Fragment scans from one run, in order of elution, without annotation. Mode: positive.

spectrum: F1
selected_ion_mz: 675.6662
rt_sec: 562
mz: [640.628,360.352,675.665,658.641]
relInt: [100,15,14,3]

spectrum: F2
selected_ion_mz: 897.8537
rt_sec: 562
mz: [897.850,792.728,615.500,838.635,208.000,894.701,810.600,712.637,690.643,741.560,714.654,690.665,641.494,894.918]
relInt: [100,88,17,15,12,9,7,6,6,4,4,4,4,4]

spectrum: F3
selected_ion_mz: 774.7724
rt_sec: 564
mz: [774.779,339.290,383.442,184.073,384.445,88.113,633.593,731.513,338.346,659.595,757.734,756.575,594.574,382.435,659.621,687.683,731.471,603.541,715.457,367.318,310.307,716.720]
relInt: [100,33,22,20,13,11,9,9,9,8,7,6,6,6,5,5,5,4,4,4,4,4]

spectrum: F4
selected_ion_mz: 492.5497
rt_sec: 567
mz: [492.546,102.129,480.550,419.237]
relInt: [100,25,3,1]

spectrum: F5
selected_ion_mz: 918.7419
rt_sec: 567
mz: [883.771,601.516,831.586,603.535,901.787,901.746,573.484,619.523,775.643,629.546,605.544,621.561,823.492,865.560,618.502,263.240,836.644,437.358,773.676,465.344,599.491,900.785]
relInt: [100,96,42,35,17,8,7,7,7,6,6,6,5,5,4,4,4,3,3,3,3,3]

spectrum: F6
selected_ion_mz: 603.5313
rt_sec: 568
mz: [603.530,480.552,197.079,585.426,265.253,135.120,482.560,480.584,259.139,81.076,245.137,83.088]
relInt: [100,31,4,3,2,2,1,1,1,1,1,1]

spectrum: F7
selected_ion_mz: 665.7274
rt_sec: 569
mz: [578.625,665.722,553.328,497.272,609.394,480.542,648.685,495.268,88.113,609.414,496.261,607.657,496.281,550.504,256.263,284.292,607.674,553.366,608.385,441.197,647.593,592.645]
relInt: [100,61,24,24,21,20,16,15,14,10,10,6,6,6,6,5,5,5,5,4,4,4]

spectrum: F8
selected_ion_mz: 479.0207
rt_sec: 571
mz: [88.113,89.118,167.995]
relInt: [100,16,3]

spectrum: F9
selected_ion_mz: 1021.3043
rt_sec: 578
mz: [1021.302,1002.864,1003.860,602.587,264.269,576.572,59.064,239.236,1002.923,401.287,603.581,558.555,620.590,383.282,1003.920,621.605,577.576,620.615,594.647,576.546,630.625,558.577]
relInt: [100,17,9,6,5,4,3,3,2,2,2,1,1,1,1,1,1,1,1,1,1,1]

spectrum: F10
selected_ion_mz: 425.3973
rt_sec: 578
mz: [425.399,301.330,300.322,356.391,71.087,283.316,85.103,123.117,382.361]
relInt: [100,74,32,4,3,2,2,2,2]

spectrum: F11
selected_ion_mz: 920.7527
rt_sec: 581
mz: [920.753,603.531,575.500,885.793,491.373,775.665,467.371,764.639,735.633,601.530,605.547,601.512,501.397,903.805,465.366,477.399,493.384,757.623,262.232,503.418,507.406,720.614]
relInt: [100,13,12,6,6,5,5,3,3,3,3,3,3,3,2,2,2,2,2,2,2,2]

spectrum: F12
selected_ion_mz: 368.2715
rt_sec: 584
mz: [88.112,89.116,90.123,199.970,102.129,323.313,281.100,89.072]
relInt: [100,53,16,7,7,7,3,3]

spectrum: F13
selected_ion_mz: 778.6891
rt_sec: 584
mz: [778.680,743.615,507.436,761.648,473.328,521.455,725.601,221.047,505.421,691.682,577.520,535.477,549.479,533.453,479.406,713.555,481.417,519.436,563.504,493.423,561.502,535.454]
relInt: [100,37,10,9,8,7,6,6,6,5,5,4,4,4,4,3,3,3,3,3,2,2]

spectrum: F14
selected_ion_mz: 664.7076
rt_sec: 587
mz: [664.706,606.653,608.392,552.331,496.274,284.293,495.262,629.666,647.660,440.212,496.253,607.389,439.202,551.318,59.064,494.556,646.604,629.632,549.487,607.368,646.629,384.149]
relInt: [100,75,34,22,15,12,8,7,7,6,6,5,5,5,4,4,3,3,3,3,3,2]

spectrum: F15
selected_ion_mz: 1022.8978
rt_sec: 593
mz: [1004.877,1022.887,604.605,264.268,849.700,632.625,586.598,632.660]
relInt: [100,63,14,7,6,4,3,3]

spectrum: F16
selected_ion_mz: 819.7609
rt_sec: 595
mz: [574.491,548.475,522.459,546.459,576.505,547.471,521.456,573.486,520.443,802.699,602.520,545.455,524.472,575.503,519.438,550.491,523.470,601.515,604.536,549.489,784.691,578.523]
relInt: [100,97,84,62,55,48,47,42,39,35,32,31,24,23,22,19,15,12,10,9,7,4]

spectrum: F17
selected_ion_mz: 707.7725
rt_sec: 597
mz: [620.665,707.771,509.586,88.113,340.356,284.300,508.589,592.544]
relInt: [100,56,7,6,4,3,3,2]

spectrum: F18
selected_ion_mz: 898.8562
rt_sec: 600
mz: [601.509,508.581,600.505,881.749,599.499,603.526,598.490,602.521,863.737,597.484,263.235,895.902,880.749,264.239,338.278]
relInt: [100,100,90,82,44,16,15,14,7,5,3,3,3,2,2]

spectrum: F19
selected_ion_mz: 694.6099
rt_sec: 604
mz: [694.612,579.527,677.588,457.363,153.089,417.334,621.534,191.179,219.140,205.123,265.254,471.373,595.514,407.253,553.464,247.239,205.194,149.138,485.385,191.108,607.521,187.109]
relInt: [100,89,23,9,5,5,4,4,3,3,3,3,3,3,3,3,2,2,2,2,2,2]

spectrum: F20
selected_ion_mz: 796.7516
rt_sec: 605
mz: [523.462,551.491,522.458,525.477,550.488,524.469,579.522,496.445,497.447,521.453,578.522,549.484,495.436,553.508,552.508,779.703,577.511,265.255]
relInt: [100,85,76,53,53,51,31,27,26,24,20,16,13,9,6,3,3,2]

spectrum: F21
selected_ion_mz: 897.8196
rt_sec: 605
mz: [600.504,880.742,602.519,598.489,599.501,601.517,597.484,576.504,575.501,626.518,862.733,624.503,625.516,574.486,550.488,261.220,894.894,339.290,623.499,549.485,263.236,337.274]
relInt: [100,97,65,63,56,34,32,25,15,14,13,10,6,5,5,4,4,4,4,3,3,3]

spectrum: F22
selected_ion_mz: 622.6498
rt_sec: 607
mz: [622.654,576.640,604.643,356.389,605.635,284.329,604.609,534.570,282.313,264.272,408.433,338.376,532.586,356.367,338.412,605.615,338.367,338.392]
relInt: [100,14,11,4,3,3,1,1,1,1,1,1,1,1,1,1,1,1]

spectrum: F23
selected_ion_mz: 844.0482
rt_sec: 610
mz: [565.626,184.076,573.500,659.590,185.083,577.504,575.513]
relInt: [100,42,42,36,19,17,8]

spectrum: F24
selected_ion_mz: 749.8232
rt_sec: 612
mz: [648.703,749.820,102.129,662.714]
relInt: [100,82,24,6]

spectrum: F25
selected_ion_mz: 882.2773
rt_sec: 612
mz: [882.281,599.503,600.508,577.803,601.517,864.756,863.742,603.530,580.845,525.463,543.473,578.824,578.801,615.492,339.286,579.813,610.883,609.865,602.543,417.387,879.922,610.857]
relInt: [100,52,34,26,23,22,19,15,15,14,12,11,11,9,9,9,7,7,7,7,6,5]

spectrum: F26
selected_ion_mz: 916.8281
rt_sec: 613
mz: [916.825,88.113,59.063,856.785,605.541,617.531,899.741,829.735,856.737,899.783]
relInt: [100,11,1,1,1,1,1,1,1,1]

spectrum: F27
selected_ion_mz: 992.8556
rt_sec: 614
mz: [992.856,88.113,989.625,111.053,604.537,599.499,907.763]
relInt: [100,10,1,1,1,1,1]

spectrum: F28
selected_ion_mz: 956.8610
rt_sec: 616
mz: [956.854,102.128,88.113,74.099,601.515,184.071,101.105]
relInt: [100,11,5,1,1,1,1]

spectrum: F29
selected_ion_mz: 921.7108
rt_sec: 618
mz: [921.718,855.736,88.112,577.520,575.496,853.729,576.504,905.731,853.773,89.118,116.142,552.503,578.518,550.514,904.737,904.779,853.700,836.675,827.685,827.729,649.520]
relInt: [100,5,4,4,3,3,2,1,1,1,1,1,1,1,1,1,1,1,1,1,1]

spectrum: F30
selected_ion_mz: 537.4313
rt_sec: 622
mz: [535.905,284.331,285.334]
relInt: [100,54,42]

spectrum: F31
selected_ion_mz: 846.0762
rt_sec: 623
mz: [661.604,536.617,573.496,184.069,575.510,549.485,538.615,536.583,661.586,549.499,547.478,575.488,237.219]
relInt: [100,99,62,58,44,35,26,26,19,17,17,9,6]

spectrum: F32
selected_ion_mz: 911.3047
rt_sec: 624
mz: [911.307,607.852,608.859,606.843,609.866,610.873,611.880,612.880,613.883,905.754,605.838]
relInt: [100,20,19,18,15,10,7,4,2,1,1]

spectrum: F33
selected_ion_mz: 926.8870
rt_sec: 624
mz: [536.612,627.533,629.550,909.786,601.517,605.542,604.537,603.535,626.522,599.505,625.512]
relInt: [100,22,17,16,15,9,9,4,4,2,2]

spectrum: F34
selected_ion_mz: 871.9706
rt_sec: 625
mz: [575.494,597.492,184.071,573.478,574.493,854.706,855.754,599.517,601.520,574.475,551.487,600.514,598.494,576.500,686.619,853.815,687.612,593.666,855.712,853.731,536.593,599.488]
relInt: [100,78,65,62,58,53,44,44,39,37,35,28,21,21,19,18,15,15,14,14,14,14]

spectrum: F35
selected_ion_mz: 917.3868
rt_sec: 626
mz: [612.884,613.891,611.879,614.895,914.412]
relInt: [100,76,18,11,2]

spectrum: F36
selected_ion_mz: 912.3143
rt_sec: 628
mz: [912.315,608.857,609.868,607.855,610.871,611.878,612.887,591.538,613.892,606.847,613.516,895.768,909.390,625.525,830.708,269.230,599.499]
relInt: [100,20,18,18,13,9,5,3,2,2,1,1,1,1,1,1,1]

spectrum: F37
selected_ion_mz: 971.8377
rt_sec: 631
mz: [88.114,954.796,911.659,89.119,577.498,876.571,603.524,576.493,906.661,884.712,601.510]
relInt: [100,15,12,11,10,9,7,7,6,6,5]

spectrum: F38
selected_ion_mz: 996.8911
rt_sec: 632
mz: [996.888,849.807,88.114,856.735,795.852,849.780]
relInt: [100,13,11,2,2,1]

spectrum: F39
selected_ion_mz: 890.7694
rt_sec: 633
mz: [591.519,590.522,603.528,592.532,602.522,593.539,589.519,605.539,577.510,617.536,576.503,873.765,604.547,575.512,616.540,601.512,873.794,588.508,617.559,619.558,604.517,601.543]
relInt: [100,84,59,56,51,48,37,26,17,16,16,15,15,15,14,12,11,9,8,8,7,6]

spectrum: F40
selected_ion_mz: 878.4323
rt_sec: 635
mz: [578.521,604.537,577.517,579.524,605.541,603.534,576.506,580.538,575.501,581.540,606.554,861.777,860.777,265.252]
relInt: [100,68,52,45,33,27,13,8,6,4,4,3,3,2]

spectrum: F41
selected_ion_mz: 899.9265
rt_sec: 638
mz: [602.517,600.507,601.515,882.762,599.506,603.529,864.766,578.519,626.504,604.531,184.072,627.529,263.237]
relInt: [100,71,60,56,43,12,9,7,7,7,5,4,3]

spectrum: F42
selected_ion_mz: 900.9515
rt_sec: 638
mz: [601.517,603.533,883.768,599.502,579.534,627.531,577.516,605.547]
relInt: [100,53,16,7,4,3,2,2]

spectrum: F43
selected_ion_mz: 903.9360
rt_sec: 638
mz: [604.535,603.531,602.520,606.550,601.517,605.549,886.792,630.553,576.507,900.930,578.522,265.253,629.549,868.783,339.289,263.237,577.517,575.503,266.256,340.294,341.305]
relInt: [100,74,58,52,41,38,37,12,7,6,6,5,5,5,4,4,3,3,3,2,2]

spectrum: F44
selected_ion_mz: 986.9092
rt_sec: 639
mz: [986.904,102.128,604.522,603.530]
relInt: [100,16,1,1]

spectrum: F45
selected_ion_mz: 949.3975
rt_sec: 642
mz: [949.404,644.942,645.945,612.884,613.887,881.758,643.947,88.113,649.507,881.740,611.879,565.660]
relInt: [100,32,17,14,10,2,2,1,1,1,1,1]

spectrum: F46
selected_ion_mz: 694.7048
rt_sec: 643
mz: [694.703,579.534,676.689,379.396,323.331,337.351,319.335,282.315,338.378,263.269,281.285,371.360,634.657,253.257,370.364,606.635,369.349,95.087]
relInt: [100,63,27,15,9,7,6,5,4,4,3,2,2,2,2,1,1,1]

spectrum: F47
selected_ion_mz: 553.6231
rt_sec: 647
mz: [272.293,273.296,301.329,300.327,357.390,341.396,339.381,356.390,338.378,340.393,353.400,283.322,310.355,188.195,282.306,352.411]
relInt: [100,78,56,51,22,16,11,10,10,9,5,5,4,3,3,3]

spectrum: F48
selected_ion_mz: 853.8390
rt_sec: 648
mz: [580.538,552.504,579.533,551.502,566.526,565.521]
relInt: [100,60,49,33,2,2]

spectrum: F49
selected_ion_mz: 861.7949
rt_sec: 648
mz: [861.789,579.530,605.549,577.506,577.532,588.527,590.563,676.618,563.543,604.559,578.521,760.601,564.561,604.532,587.529,576.503,579.562,564.539,676.637,588.565,561.518,537.534]
relInt: [100,31,30,22,13,11,8,7,4,4,4,3,3,2,2,2,2,2,1,1,1,1]

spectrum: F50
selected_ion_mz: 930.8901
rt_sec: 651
mz: [631.565,603.535,629.550,633.582,601.518,605.550,913.822,657.579,575.500]
relInt: [100,67,42,41,32,19,16,4,3]

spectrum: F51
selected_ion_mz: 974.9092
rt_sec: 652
mz: [974.905,873.785,88.113,872.779,580.535,873.694,889.760,579.529,971.724,871.787,581.550,957.837,956.958,675.534]
relInt: [100,25,11,5,1,1,1,1,1,1,1,1,1,1]

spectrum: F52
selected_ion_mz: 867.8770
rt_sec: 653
mz: [580.536,579.533,582.119,253.253,865.049,578.690,254.257]
relInt: [100,81,5,5,4,3,2]

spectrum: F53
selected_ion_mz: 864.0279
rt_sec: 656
mz: [564.539,590.555,563.538,589.554,566.560,846.796,604.540,578.522,565.556,592.569,577.513,562.529,576.501,591.573,603.522,561.525]
relInt: [100,86,50,39,33,25,16,16,15,10,9,8,6,6,4,4]

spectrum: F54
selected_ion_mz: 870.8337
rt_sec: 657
mz: [582.543,592.669,581.538,583.545,580.536,591.657,573.489,184.071,685.608,579.526,590.652,853.739,853.693,597.482,599.504,575.497,835.723]
relInt: [100,96,66,60,29,17,12,10,10,5,5,5,4,4,4,3,3]

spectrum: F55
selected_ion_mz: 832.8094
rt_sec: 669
mz: [832.814,535.543,559.545,561.561,533.532,589.593,503.482,815.798,774.832,815.869,717.686,647.596,774.859,815.763,517.500,830.143,774.897,184.069,561.495,772.489,717.661,575.585]
relInt: [100,33,28,24,8,7,4,4,4,3,3,3,2,2,1,1,1,1,1,1,1,1]

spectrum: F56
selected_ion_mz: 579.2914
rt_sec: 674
mz: [301.140,579.291]
relInt: [100,19]

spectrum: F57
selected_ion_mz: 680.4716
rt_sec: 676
mz: [663.453,607.390,495.266,551.331,439.201,568.298]
relInt: [100,22,14,14,3,2]

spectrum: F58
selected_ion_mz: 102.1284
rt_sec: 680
mz: [102.128,60.048,60.084,58.068,74.099,72.084,57.074]
relInt: [100,73,26,11,6,2,2]

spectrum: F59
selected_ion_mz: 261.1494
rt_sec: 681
mz: [158.992,98.974,160.038,99.979]
relInt: [100,86,55,29]

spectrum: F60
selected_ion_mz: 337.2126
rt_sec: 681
mz: [59.062,337.210,279.085]
relInt: [100,62,4]

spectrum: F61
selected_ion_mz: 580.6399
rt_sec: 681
mz: [302.144,301.141,580.641,426.463,384.419,300.329,338.374]
relInt: [100,96,61,22,15,3,2]

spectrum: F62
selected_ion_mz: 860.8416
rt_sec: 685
mz: [860.845,675.624,589.592,533.539,563.577,587.587,843.783,561.563,617.608,802.849,843.832,620.691,559.564,575.510,843.880,411.395,575.574,802.577,620.704,563.495,800.651,787.842]
relInt: [100,60,46,19,17,7,6,6,5,4,4,3,3,3,3,3,2,2,2,2,2,2]

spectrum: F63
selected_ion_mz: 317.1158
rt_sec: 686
mz: [317.117,282.245,187.103,256.966,128.953,213.007,257.085,300.265,299.160,282.208,282.273,98.975,125.134,89.118,102.087,86.097,215.113]
relInt: [100,7,4,3,2,2,2,1,1,1,1,1,1,1,1,1,1]

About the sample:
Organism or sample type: Mus musculus
This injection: time: 16 weeks of age; treatment: high-fat diet; strain: C57BL/6; material: dorsal root ganglia
Study: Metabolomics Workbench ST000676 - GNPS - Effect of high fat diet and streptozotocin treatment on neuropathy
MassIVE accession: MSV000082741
